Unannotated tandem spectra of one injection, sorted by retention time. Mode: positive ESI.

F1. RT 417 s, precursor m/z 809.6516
strong (>30%): 809.6487
medium (5-30%): 184.0730
weak (<5%): 603.5331 626.5181 668.5567 750.5143 791.6270

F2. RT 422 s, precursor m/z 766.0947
strong (>30%): 184.0719 625.5178
medium (5-30%): 164.0070 185.0762 186.0765 339.2907 603.5363 723.5009
weak (<5%): 605.5204 627.5247

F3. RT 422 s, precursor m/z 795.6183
strong (>30%): 654.5525
medium (5-30%): 653.5499
weak (<5%): 365.3051 367.3204 368.3235

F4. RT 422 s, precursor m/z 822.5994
strong (>30%): 822.5975
medium (5-30%): 639.5334 681.5673 763.5206 764.6048
weak (<5%): 184.0717 617.5469 627.5286 633.5798 763.6144

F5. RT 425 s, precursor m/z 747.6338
strong (>30%): 606.5446
medium (5-30%): 184.0735 604.5374 605.5425
weak (<5%): 185.0783

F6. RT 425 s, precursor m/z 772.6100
strong (>30%): 631.5568
medium (5-30%): 184.0734 629.5495 630.5544

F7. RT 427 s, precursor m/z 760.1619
strong (>30%): 184.0732
medium (5-30%): 185.0765 618.5529 619.5552
weak (<5%): 124.9995

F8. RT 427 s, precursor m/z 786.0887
strong (>30%): 184.0733
weak (<5%): 124.9994 185.0758 767.6442

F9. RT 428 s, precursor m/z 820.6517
strong (>30%): 679.5666 762.6023
medium (5-30%): 184.0730 393.3372

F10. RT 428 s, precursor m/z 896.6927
strong (>30%): 813.6208 838.6335 896.6800
medium (5-30%): 184.0723 812.6127
weak (<5%): 711.6052 711.6340

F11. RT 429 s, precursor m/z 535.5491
strong (>30%): 264.2684 265.2719
medium (5-30%): 252.2675 253.2713 282.2788 283.2828 505.5164 517.5167
weak (<5%): 270.2787 271.2805

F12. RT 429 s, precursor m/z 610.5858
strong (>30%): 312.2606 575.4930
medium (5-30%): 311.2576 313.2655 337.2737 338.2745 339.2806 340.2866 593.5013
weak (<5%): 574.4939

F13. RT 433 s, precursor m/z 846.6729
strong (>30%): 788.6161
medium (5-30%): 184.0723 705.5789 846.6676

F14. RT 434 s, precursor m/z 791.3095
strong (>30%): 184.0735 185.0764
medium (5-30%): 186.0778
weak (<5%): 124.9992 187.0807 606.5544 789.0972

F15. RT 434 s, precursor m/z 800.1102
strong (>30%): 184.0736 788.6142 789.6163
medium (5-30%): 339.2906 603.5382 627.5324 628.5379 751.5307 752.5304 800.1155

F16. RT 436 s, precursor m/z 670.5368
strong (>30%): 325.2737 670.5439
medium (5-30%): 311.2361 385.2764 635.4976 653.5140
weak (<5%): 211.1446 227.1814 293.2269 523.4807

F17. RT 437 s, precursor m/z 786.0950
strong (>30%): 184.0731
medium (5-30%): 644.5671
weak (<5%): 124.9994 185.0756 645.5708

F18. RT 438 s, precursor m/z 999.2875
strong (>30%): 999.2896
medium (5-30%): 355.0690 356.0701 371.0982 372.1048 429.0863 430.0909 445.1192 446.1238 964.2571

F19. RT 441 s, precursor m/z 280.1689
strong (>30%): 149.0236 150.0267
medium (5-30%): 205.0848 206.0893
weak (<5%): 121.0282 122.0323

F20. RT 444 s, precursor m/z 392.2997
strong (>30%): 149.0227 150.0258
medium (5-30%): 167.0331 168.0362 280.1615
weak (<5%): 71.0880 113.1331 121.0284 279.1569

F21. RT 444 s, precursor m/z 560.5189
strong (>30%): 525.4758
medium (5-30%): 285.2430 286.2448 287.2486 313.2677 314.2755 315.2797 523.4727 543.4845 560.5203

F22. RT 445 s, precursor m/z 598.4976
strong (>30%): 327.2548 335.2949 353.2680 563.4928
medium (5-30%): 312.2590 313.2649 325.2695 326.2734 521.4647 581.5004

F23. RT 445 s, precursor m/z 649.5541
strong (>30%): 649.5533
medium (5-30%): 59.0637 548.5406 548.5561 631.6248 631.6506 632.5290
weak (<5%): 380.2906 530.5470 632.5071

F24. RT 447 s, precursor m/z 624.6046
strong (>30%): 353.2685 547.4703 589.5091 624.5965
medium (5-30%): 59.0621 325.2395 326.2759 339.2810 381.3003 607.5201

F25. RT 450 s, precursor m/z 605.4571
strong (>30%): 279.1119 605.4513
medium (5-30%): 215.1411 223.0524 271.2037 335.1752 587.5045
weak (<5%): 297.1235 343.0818 549.2521

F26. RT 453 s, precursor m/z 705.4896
strong (>30%): 313.2742 314.2784 392.2921 393.2971 564.5466
medium (5-30%): 184.0735 307.2939 308.3037 436.2791 437.2805

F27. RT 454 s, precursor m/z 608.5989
strong (>30%): 339.2901 496.2729 552.3331 573.4913
medium (5-30%): 309.2437 313.2739 341.3045 440.2043 495.2665 591.5033

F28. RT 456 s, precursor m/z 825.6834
strong (>30%): 825.6772
medium (5-30%): 184.0731 684.5929
weak (<5%): 682.5963 683.5888 766.5568 766.6010 777.6058 807.6827

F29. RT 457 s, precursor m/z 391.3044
strong (>30%): 149.0235
medium (5-30%): 167.0338 279.1594
weak (<5%): 71.0874 113.1327 121.0299 261.1512

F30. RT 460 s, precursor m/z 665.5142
strong (>30%): 665.5050
medium (5-30%): 496.2674 497.2702 552.3309 553.3312 609.3943
weak (<5%): 440.2053 441.2092 495.2640 608.3885

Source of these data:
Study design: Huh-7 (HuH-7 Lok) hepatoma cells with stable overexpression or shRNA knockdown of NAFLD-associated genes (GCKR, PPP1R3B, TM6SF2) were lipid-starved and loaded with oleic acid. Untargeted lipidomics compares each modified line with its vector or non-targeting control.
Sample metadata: run type: pooled QC; method: positive mode QTOF lipidomics
Study: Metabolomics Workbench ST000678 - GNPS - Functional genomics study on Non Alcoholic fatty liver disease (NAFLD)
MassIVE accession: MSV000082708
